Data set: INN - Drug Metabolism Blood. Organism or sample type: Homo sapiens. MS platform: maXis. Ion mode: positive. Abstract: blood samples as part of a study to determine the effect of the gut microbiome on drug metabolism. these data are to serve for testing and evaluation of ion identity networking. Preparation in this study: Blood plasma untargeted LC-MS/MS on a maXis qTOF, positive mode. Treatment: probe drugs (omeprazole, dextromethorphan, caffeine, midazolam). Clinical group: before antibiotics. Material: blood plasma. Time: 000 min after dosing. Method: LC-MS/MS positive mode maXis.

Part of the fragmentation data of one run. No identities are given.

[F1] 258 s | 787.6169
mz	INTENSITY
184.074	100
787.608	29
112.023	20
124.997	20
509.298	15
688.213	13
185.086	13
286.864	13
404.718	13
147.079	12
251.148	11
617.114	11
491.197	11
545.296	11

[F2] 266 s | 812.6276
mz	INTENSITY
184.073	100
812.620	37
722.213	8
710.966	8
184.043	7
808.555	7
183.869	6
632.665	6
809.459	6
567.170	6
810.523	6
678.554	6
439.680	5
719.669	5

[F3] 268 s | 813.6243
mz	INTENSITY
184.074	100
813.615	22
185.078	11
551.350	6
375.213	5
457.257	5
524.380	5
770.889	5
320.065	4
810.597	4
260.843	4
629.548	4
732.665	4
86.096	4

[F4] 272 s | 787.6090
mz	INTENSITY
184.074	100
270.233	5
714.497	4
587.586	4
720.520	4
483.407	3
415.110	3
747.116	3
784.586	3
446.087	3
503.330	3
626.663	3
689.528	3
299.142	3

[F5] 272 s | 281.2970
mz	INTENSITY
281.295	100
238.955	14
204.872	12
255.136	12
176.157	12
214.875	10
223.206	10
208.891	8
236.883	8
207.137	7
197.913	6

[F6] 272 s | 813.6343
mz	INTENSITY
184.074	100
185.075	11
810.621	6
230.114	5
183.117	5
534.821	5
804.396	5
616.777	4
159.076	4
659.480	4
748.951	4
396.178	4
755.141	3
239.145	3

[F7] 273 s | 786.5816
mz	INTENSITY
184.074	100
673.726	6
217.080	6
251.178	6
462.222	6
124.992	5
612.952	5
185.083	5
341.207	5
631.771	5
340.130	5
315.143	4
369.099	4
642.644	4

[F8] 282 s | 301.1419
mz	INTENSITY
299.187	100
245.112	44
177.169	42
205.123	42
253.907	42
258.913	39
151.149	37
199.171	37
255.912	37
217.884	35
143.106	30
171.137	29
248.882	27
218.891	26

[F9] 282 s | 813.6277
mz	INTENSITY
184.074	100
813.630	14
185.079	10
623.274	5
762.909	4
130.068	4
406.766	4
544.614	4
811.674	4
120.084	3
129.103	3
718.899	3
745.957	3
502.154	3

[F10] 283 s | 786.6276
mz	INTENSITY
184.075	100
185.080	3
743.906	3
130.069	3
707.031	3
392.877	2
783.166	2
86.094	2
657.994	2
732.386	2
454.973	2

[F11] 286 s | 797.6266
mz	INTENSITY
184.074	100
795.643	9
332.933	7
185.074	6
495.245	6
185.011	5
626.811	5
729.259	5
721.951	5
707.074	4
739.509	4
794.608	4
784.567	4
402.170	4

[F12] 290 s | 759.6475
mz	INTENSITY
184.075	100
185.077	7
645.997	5
756.593	5
117.962	5
554.781	5
468.993	4
340.835	4
448.364	4
638.837	4
658.562	4
243.808	3
461.295	3
186.078	3

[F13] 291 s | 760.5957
mz	INTENSITY
184.075	100
185.084	8
450.879	6
333.253	5
739.953	5
306.799	5
645.491	4
186.076	4
395.234	4
567.084	4
668.489	4
295.182	3
594.703	3
682.138	3

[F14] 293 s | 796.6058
mz	INTENSITY
184.075	100
796.613	24
185.075	10
794.588	9
443.280	7
377.945	7
622.569	7
473.030	6
702.607	6
117.071	6
183.101	6
463.335	5
732.970	5
334.114	5

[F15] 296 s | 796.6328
mz	INTENSITY
184.074	100
586.875	7
748.969	6
390.112	5
504.354	5
525.276	5
736.572	5
794.572	5
425.011	4
435.215	4
697.303	4
507.019	4
254.836	4
615.145	4

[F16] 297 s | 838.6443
mz	INTENSITY
184.073	100
835.677	16
185.084	14
678.582	9
115.965	9
658.906	8
571.736	8
542.681	8
187.993	7
793.898	7
337.809	7
605.558	7
651.538	7
284.808	7

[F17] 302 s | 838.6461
mz	INTENSITY
184.074	100
835.607	20
834.629	18
185.077	12
836.617	11
775.507	10
767.994	7
631.564	6
654.610	6
96.921	6
547.748	6
711.419	6
163.013	6
620.594	6

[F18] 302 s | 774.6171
mz	INTENSITY
184.075	100
124.999	9
771.643	8
545.575	8
653.606	8
129.056	7
441.295	6
224.234	6
240.848	6
652.475	6
771.240	6
609.402	5
686.216	5
759.635	5

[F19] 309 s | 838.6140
mz	INTENSITY
184.075	100
185.073	13
834.601	12
834.643	11
578.527	10
652.546	10
158.966	8
315.090	7
754.552	6
651.517	6
556.843	6
541.387	6
509.283	5
778.623	5

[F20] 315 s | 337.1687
mz	INTENSITY
337.169	100
189.007	31
225.041	26
239.058	21
199.026	19
156.979	18
201.023	15
227.047	14
213.021	14
185.016	12
217.040	11
335.159	11
253.075	11
235.099	9

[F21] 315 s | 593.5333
mz	INTENSITY
593.531	100
576.522	40
575.518	37
591.411	19
185.014	14
549.300	13
591.457	12
243.215	11
590.446	10
155.143	9
281.818	9
263.909	9
478.334	9
165.167	9

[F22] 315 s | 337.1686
mz	INTENSITY
337.169	100
335.154	24
185.013	18
225.044	17
239.062	17
211.030	16
170.996	16
207.073	12
235.096	10
165.020	9
227.034	9
295.124	9
151.005	7
199.029	7

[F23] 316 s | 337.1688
mz	INTENSITY
337.168	100
199.004	27
185.011	21
172.992	20
213.019	19
189.004	18
167.040	15
225.019	15
241.054	14
170.995	14
215.034	14
335.153	13
239.057	13
253.074	13

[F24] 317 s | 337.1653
mz	INTENSITY
337.170	100
170.997	42
253.077	20
199.004	19
284.941	17
319.300	15
335.153	15
223.211	13
153.027	12
260.100	12
258.865	12
293.125	12
172.977	11
171.024	11

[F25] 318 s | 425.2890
mz	INTENSITY
425.288	100
417.289	30
184.074	27
387.326	18
280.138	12
231.112	12
414.783	12
335.406	11
252.884	11
276.786	10
413.788	10
363.192	9
388.324	9
264.100	9

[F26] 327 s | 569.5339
mz	INTENSITY
569.534	100
549.450	14
283.283	14
566.562	11
282.298	10
551.520	10
545.304	10
566.378	9
371.298	8
304.886	8
328.347	8
140.068	8
271.868	8
528.809	8

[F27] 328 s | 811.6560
mz	INTENSITY
184.074	100
811.665	8
185.078	7
809.585	3
808.591	2

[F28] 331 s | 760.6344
mz	INTENSITY
184.075	100
760.641	10
185.078	5
186.079	4

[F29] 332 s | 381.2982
mz	INTENSITY
381.299	100
184.071	12
337.155	8
339.182	7
301.086	6
185.012	6
191.005	6
211.084	6
359.180	6
90.976	5
209.046	5
245.159	5
174.981	5
335.327	5

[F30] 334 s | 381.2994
mz	INTENSITY
381.301	100
184.074	11
184.892	7
209.098	7
327.984	6
98.113	5
379.303	5
116.073	5
264.270	5
338.173	4
371.327	4
199.026	4
127.123	4
185.012	4

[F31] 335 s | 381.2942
mz	INTENSITY
184.076	100
236.238	78
199.025	74
325.211	74
309.144	62
299.164	57
210.153	54
219.084	51
237.245	48
340.867	46
276.300	42
199.063	38
296.260	25

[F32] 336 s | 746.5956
mz	INTENSITY
184.074	100
746.601	27
744.583	24
385.282	15
385.244	14
607.509	7
185.078	6
386.233	5
479.050	4
420.785	4
437.270	4
709.419	4
530.608	4
413.341	4

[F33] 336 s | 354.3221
mz	INTENSITY
331.306	100
313.293	49
129.074	26
113.076	25
295.280	23
127.145	17
127.093	16
354.320	16
103.057	16
314.304	14
341.215	13
155.122	11
85.097	11
117.074	11

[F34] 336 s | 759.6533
mz	INTENSITY
184.075	100
185.078	5

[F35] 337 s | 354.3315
mz	INTENSITY
331.298	100
313.288	72
99.063	28
147.086	20
332.307	18
149.101	15
295.283	15
98.068	13
270.914	10
137.080	10
163.104	10
129.070	10
101.040	9
242.872	9

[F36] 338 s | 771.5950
mz	INTENSITY
184.074	100
185.078	7
711.526	5
385.287	5
768.598	5
630.617	4
91.051	3
121.102	3
159.121	3
613.625	3
84.884	3
146.978	3
517.268	3
87.982	3

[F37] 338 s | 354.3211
mz	INTENSITY
331.304	100
313.291	46
332.309	40
354.324	37
113.079	30
129.073	27
295.277	18
77.007	16
147.097	14
245.229	13
95.014	12
163.118	12
117.069	12
129.056	11

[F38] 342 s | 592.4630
mz	INTENSITY
592.460	100
279.235	77
339.251	56
577.485	56
589.549	47
139.108	46
590.466	46
391.373	44
295.224	44
121.101	43
187.156	41
521.428	38
184.126	37
390.343	36

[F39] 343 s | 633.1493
mz	INTENSITY
633.153	100
357.066	12
374.100	8
373.103	7
531.296	7
355.078	7
225.057	6
629.403	6
331.107	6
372.104	6
434.295	6
169.057	6
431.083	6
223.066	5

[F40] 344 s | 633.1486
mz	INTENSITY
633.153	100
357.066	12
372.105	12
431.090	7
355.073	6
87.094	6
298.091	5
630.233	5
147.067	4
299.091	4
373.105	4
629.193	4
226.043	4
395.333	4

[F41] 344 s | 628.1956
mz	INTENSITY
371.104	100
355.066	54
281.054	35
372.107	29
358.068	24
357.062	23
267.001	23
299.063	21
223.063	20
332.107	19
331.100	19
297.086	17
356.066	16
359.034	15

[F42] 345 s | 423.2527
mz	INTENSITY
359.211	100
341.194	63
395.233	58
377.222	43
361.197	39
243.088	37
173.010	32
378.221	21
397.240	18
199.030	17
421.213	15
400.234	14
174.980	14
319.134	13

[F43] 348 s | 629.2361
mz	INTENSITY
331.104	100
629.232	34
343.101	30
332.106	21
371.095	7
344.105	6
483.362	5
259.033	5
512.442	5
627.425	4
497.239	4
627.534	4
335.139	4
604.992	4

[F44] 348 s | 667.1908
mz	INTENSITY
631.166	100
632.171	52
633.163	36
331.108	23
344.111	13
531.475	11
664.447	11
663.163	10
423.208	9
647.201	9
544.153	9
591.166	9
635.146	9
464.354	8

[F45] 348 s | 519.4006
mz	INTENSITY
519.403	100
239.163	73
517.383	33
303.234	14
459.291	13
249.004	13
391.357	13
193.096	12
239.125	12
293.064	11
133.102	11
209.980	10
165.067	10
171.023	10

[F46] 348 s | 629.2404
mz	INTENSITY
331.105	100
629.235	94
343.104	41
332.101	29
283.112	11
299.140	10
101.069	9
565.387	8
447.773	8
625.739	8
121.015	7
297.245	7
356.074	7
284.116	7

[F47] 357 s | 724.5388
mz	INTENSITY
361.272	100
184.075	69
685.435	33
721.592	24
686.443	22
583.503	16
132.103	11
456.425	11
269.227	10
129.055	10
284.924	9
379.208	9
401.799	9
445.781	9

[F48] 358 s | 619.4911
mz	INTENSITY
619.489	100
339.252	16
617.476	16
340.256	11
540.000	5
455.998	3
616.460	2
599.523	2
346.772	2
413.974	2
558.024	2
242.846	2
437.292	2
337.239	2

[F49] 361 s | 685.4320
mz	INTENSITY
685.433	100
317.210	14
184.077	12
519.805	9
224.944	9
232.045	9
247.171	8
598.396	7
610.404	7
611.391	7
642.912	7
683.374	7
366.118	6
606.384	6

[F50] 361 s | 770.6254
mz	INTENSITY
184.074	100
768.585	10
709.505	7
239.233	6
190.901	6
630.626	6
710.510	5
173.115	4
166.057	4
768.501	4
372.889	4
520.750	4
361.267	4
597.448	4

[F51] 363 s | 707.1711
mz	INTENSITY
707.170	100
447.116	10
373.107	9
663.456	7
223.068	6
285.013	6
429.096	6
225.056	5
226.045	5
297.077	4
356.073	4
371.110	4
607.393	4
369.354	4

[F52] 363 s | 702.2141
mz	INTENSITY
355.070	100
371.099	94
445.124	76
359.032	69
184.073	66
297.087	65
429.086	60
372.099	47
299.065	45
373.106	40
223.066	38
559.526	36
446.122	35
268.987	29

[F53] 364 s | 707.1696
mz	INTENSITY
707.170	100
663.462	12
184.077	12
607.404	10
223.063	9
356.072	9
431.090	6
448.121	6
495.276	6
705.525	6
283.027	5
430.094	5
237.873	5
374.102	4

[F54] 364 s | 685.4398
mz	INTENSITY
685.435	100
190.912	7
317.211	7
682.420	7
529.514	5
509.413	5
297.087	5
540.080	5
682.765	5
258.939	4
389.989	4
355.077	4
373.270	4
489.909	4

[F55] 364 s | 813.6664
mz	INTENSITY
184.075	100
811.664	15
185.078	5
125.002	3

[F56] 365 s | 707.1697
mz	INTENSITY
707.168	100
663.454	33
373.094	20
374.105	18
551.321	15
357.057	13
184.075	11
552.328	10
703.567	9
386.371	9
607.399	9
341.218	8
544.413	8
704.553	7

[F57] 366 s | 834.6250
mz	INTENSITY
184.073	100
774.575	88
775.589	38
775.518	25
650.577	21
776.590	20
777.591	19
441.296	16
832.580	16
125.005	12
652.599	12
384.098	12
495.298	11
651.513	11

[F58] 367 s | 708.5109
mz	INTENSITY
663.458	100
607.387	67
708.516	63
664.448	60
608.393	26
551.328	24
378.053	17
706.405	16
706.578	14
667.457	13
233.116	12
495.257	12
372.966	12
285.807	11

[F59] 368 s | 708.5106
mz	INTENSITY
663.455	100
607.390	57
708.505	52
664.466	46
551.327	42
495.274	29
608.412	22
665.470	17
664.336	16
552.327	15
439.211	14
210.975	13
237.076	10
428.747	10

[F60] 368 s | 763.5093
mz	INTENSITY
184.075	100
760.642	12
759.634	11
101.069	8
760.579	7
761.591	7
185.079	7
761.640	7
213.139	3
135.125	3
353.285	3
151.109	3
710.508	3
559.506	2

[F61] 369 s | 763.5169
mz	INTENSITY
184.075	100
101.071	11
759.636	10
185.078	10
760.581	10
760.641	6
761.657	4
761.600	4
709.515	4
626.508	3

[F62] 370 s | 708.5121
mz	INTENSITY
663.461	100
607.390	70
708.509	37
608.396	35
551.327	34
664.453	30
495.270	26
552.332	19
496.271	12
665.464	11
650.947	10
485.353	8
370.365	8
706.703	8

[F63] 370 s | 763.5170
mz	INTENSITY
184.075	100
101.072	39
185.079	18
760.631	14
760.603	13
759.643	9
761.637	6
761.586	5
385.284	4
186.080	4
761.690	3
761.935	3
615.474	3
125.006	2

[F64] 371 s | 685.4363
mz	INTENSITY
685.436	100
665.450	1
683.490	1
184.074	1
683.549	1
297.278	1

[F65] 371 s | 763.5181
mz	INTENSITY
184.074	100
101.072	30
760.641	20
761.590	12
759.634	12
760.581	10
177.115	4
100.107	4
184.891	4
248.865	3
185.077	3
86.095	3
548.398	3
164.008	3

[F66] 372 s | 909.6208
mz	INTENSITY
247.169	100
124.090	26
248.172	16
907.554	8
362.350	8
305.984	7
843.378	6
866.308	6
789.569	6
283.017	6
784.554	6
277.961	6
906.435	6
427.155	6

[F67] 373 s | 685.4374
mz	INTENSITY
685.438	100
683.416	1
184.072	1

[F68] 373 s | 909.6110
mz	INTENSITY
247.169	100
124.087	14
248.172	14
909.611	6
906.721	5
184.072	5
306.992	5
283.022	4
249.177	4
305.984	4
206.137	4
245.104	4
863.929	4
243.125	4

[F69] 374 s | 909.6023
mz	INTENSITY
247.167	100
124.090	24
907.575	17
248.172	15
686.430	14
305.983	10
284.817	10
687.450	10
369.882	7
852.544	7
104.109	7
283.017	7
206.141	7
284.003	7

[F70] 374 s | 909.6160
mz	INTENSITY
247.169	100
124.088	39
305.991	14
907.557	12
248.173	11
686.441	11
206.139	7
214.263	7
865.298	6
247.797	6
337.059	6
123.853	5
738.496	5
249.157	5

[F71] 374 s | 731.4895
mz	INTENSITY
687.444	100
686.439	59
688.446	20
184.080	7
685.425	6
221.116	6
370.778	4
689.033	4
223.884	4
367.344	4
551.331	4
338.789	3
589.444	3
590.463	3

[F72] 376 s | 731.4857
mz	INTENSITY
687.440	100
686.435	66
688.442	16
670.763	6
158.962	4
217.127	4
693.002	4
208.105	4
400.750	4
688.357	4
728.472	4
223.064	3
484.807	3
513.879	3

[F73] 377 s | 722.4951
mz	INTENSITY
685.436	100
686.441	36
663.452	12
664.457	8
607.389	6
551.332	6
184.074	3
687.433	2
495.269	2
608.386	2
720.598	2

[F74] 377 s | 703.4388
mz	INTENSITY
607.391	100
663.456	67
495.269	62
551.330	46
184.071	34
439.199	33
608.391	19
198.861	15
701.388	15
307.109	13
383.139	12
685.553	12
333.212	11
185.072	11

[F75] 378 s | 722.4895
mz	INTENSITY
685.434	100
686.438	31
663.453	15
664.466	5
607.388	4
608.391	3
551.326	2
495.272	2
665.468	2

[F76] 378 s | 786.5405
mz	INTENSITY
184.075	100
124.087	14
185.077	5
664.458	4
495.263	4
186.081	3
663.467	3
607.383	3
551.324	3
125.000	2
782.558	2

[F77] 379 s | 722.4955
mz	INTENSITY
685.434	100
686.436	33
663.454	19
551.332	6
664.455	5
607.392	4
495.272	4
665.456	3
685.327	3
720.590	3
184.077	2
687.443	2

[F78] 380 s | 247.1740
mz	INTENSITY
124.088	100
165.113	12
80.948	9
124.064	7
189.117	7
125.092	6
125.051	5
205.853	4
123.094	4
206.143	4
190.121	3
194.831	2

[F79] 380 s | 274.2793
mz	INTENSITY
274.276	100
204.113	8
117.035	6
137.969	5

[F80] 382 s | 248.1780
mz	INTENSITY
124.087	100
125.091	16
80.947	12
148.085	9
189.119	6
82.944	5
218.081	5
232.145	4
165.111	4
205.794	3
206.058	3
204.130	3
191.006	3

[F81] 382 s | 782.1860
mz	INTENSITY
184.075	100
124.086	12
780.552	10
551.324	5
122.100	4
185.077	3
374.107	3
607.401	3
663.448	3
780.016	3
476.322	3
299.066	2
267.155	2
722.549	2

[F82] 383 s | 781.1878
mz	INTENSITY
781.194	100
184.074	72
371.102	19
372.104	18
373.105	15
356.076	12
355.070	10
431.084	9
357.070	8
429.092	8
284.824	8
224.067	7
300.064	7
358.088	7

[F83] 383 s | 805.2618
mz	INTENSITY
184.073	100
749.560	21
748.554	16
146.983	15
86.097	13
284.038	13
372.104	13
801.624	12
625.564	12
802.559	11
216.901	11
623.503	11
240.048	10
289.169	10

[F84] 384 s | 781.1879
mz	INTENSITY
781.187	100
184.075	59
372.100	18
374.103	12
371.106	11
447.118	11
373.091	8
299.060	8
356.075	8
285.008	8
446.131	7
223.068	7
505.107	7
357.068	7

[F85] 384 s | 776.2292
mz	INTENSITY
355.071	100
371.106	85
373.099	52
445.123	49
356.071	46
429.092	39
297.083	38
299.061	36
184.078	30
503.109	29
267.005	29
281.048	28
357.076	24
774.620	24

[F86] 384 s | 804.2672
mz	INTENSITY
184.074	100
800.621	32
748.583	19
467.109	15
749.553	14
144.101	12
747.510	12
146.983	11
668.988	11
802.564	11
138.104	10
659.123	10
415.042	10
295.055	9

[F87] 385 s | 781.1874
mz	INTENSITY
781.183	100
184.075	77
446.120	14
223.064	12
445.120	12
372.105	12
356.066	10
371.106	9
431.090	9
373.111	8
116.106	8
299.076	7
505.110	7
281.053	6

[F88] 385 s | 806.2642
mz	INTENSITY
184.075	100
748.557	22
624.564	13
802.534	11
434.340	10
687.564	10
804.264	10
142.128	8
625.562	8
86.100	8
633.351	8
422.099	8
286.926	7
466.706	7

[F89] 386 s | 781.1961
mz	INTENSITY
184.076	100
781.191	100
373.099	24
357.086	15
445.118	13
446.118	13
267.002	11
341.020	11
297.080	11
124.084	10
447.136	10
283.044	9
371.109	9
504.124	8

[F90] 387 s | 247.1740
mz	INTENSITY
124.087	100
125.090	10
189.114	5
206.136	4
232.867	3
102.089	3
191.032	2
148.085	2
165.115	2

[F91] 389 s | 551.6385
mz	INTENSITY
551.634	100
184.892	17
295.277	12
281.250	11
533.455	11
356.061	11
549.247	11
388.056	10
433.246	10
385.176	9
299.345	8
252.884	7
519.590	7
311.090	7
